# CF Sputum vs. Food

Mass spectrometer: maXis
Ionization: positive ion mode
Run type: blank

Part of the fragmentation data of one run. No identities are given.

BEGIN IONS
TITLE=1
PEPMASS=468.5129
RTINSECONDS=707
95.0907 21
137.0871 14
193.1242 16
212.1021 14
240.2686 23
244.2623 16
286.3159 15
466.4283 16
466.5344 34
468.5156 100
END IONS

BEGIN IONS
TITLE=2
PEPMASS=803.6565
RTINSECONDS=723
115.0713 9
133.0880 11
147.8645 9
184.0730 100
308.3030 9
405.2563 10
407.2997 10
433.3297 9
661.6067 22
662.6210 17
END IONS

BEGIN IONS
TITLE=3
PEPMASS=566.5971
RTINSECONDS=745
101.0739 61
282.2756 100
298.8481 48
402.7870 48
508.5368 69
510.5587 48
511.5672 54
522.5752 46
564.5182 58
564.6372 74
END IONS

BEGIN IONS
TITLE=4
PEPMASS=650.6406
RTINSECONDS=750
143.0823 20
264.2680 100
265.2785 21
282.2802 25
283.2802 18
632.6274 15
647.6315 13
648.5993 18
648.6144 17
648.6332 16
END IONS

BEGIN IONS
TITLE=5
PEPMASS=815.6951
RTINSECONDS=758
184.0744 100
185.0750 11
264.2637 10
606.5686 7
619.6247 7
634.6097 8
635.6153 10
675.6443 7
812.4747 10
813.6838 9
END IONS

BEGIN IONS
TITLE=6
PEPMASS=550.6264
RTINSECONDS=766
254.2818 7
284.2947 6
492.5440 7
503.4831 7
507.3666 8
508.5435 53
509.5464 19
510.5493 10
544.0645 6
550.6256 100
END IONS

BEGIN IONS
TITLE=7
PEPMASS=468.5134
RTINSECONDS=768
101.0711 18
161.0944 18
165.0927 18
174.1401 17
226.2510 18
393.2183 18
450.4938 23
465.9236 17
466.5315 33
468.5131 100
END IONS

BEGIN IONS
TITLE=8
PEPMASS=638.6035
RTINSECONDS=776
264.2685 100
265.2699 49
268.2972 13
282.2773 41
283.2867 21
284.2649 15
508.5411 21
602.5798 23
603.5889 13
636.6383 16
END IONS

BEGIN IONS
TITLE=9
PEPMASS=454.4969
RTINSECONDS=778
97.0990 21
101.0721 16
111.1164 24
123.0833 16
202.2151 26
317.2893 18
436.4863 29
451.9188 16
452.3372 19
454.4959 100
END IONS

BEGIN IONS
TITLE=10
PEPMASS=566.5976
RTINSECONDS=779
89.0557 79
100.1111 77
101.0722 82
282.3197 77
283.2669 79
308.2058 83
520.5796 100
522.5715 81
526.5613 81
564.5617 77
END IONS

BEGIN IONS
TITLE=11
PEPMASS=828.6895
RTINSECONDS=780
184.0727 100
264.2674 50
265.2677 31
282.2798 17
618.6091 16
630.6118 85
631.6188 26
632.6296 16
648.6287 30
649.6324 27
END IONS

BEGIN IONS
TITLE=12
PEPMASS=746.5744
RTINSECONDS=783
184.0734 100
267.2689 11
339.2807 9
605.5529 76
606.5565 45
607.5602 8
608.5673 7
709.3807 30
710.3830 8
744.5914 8
END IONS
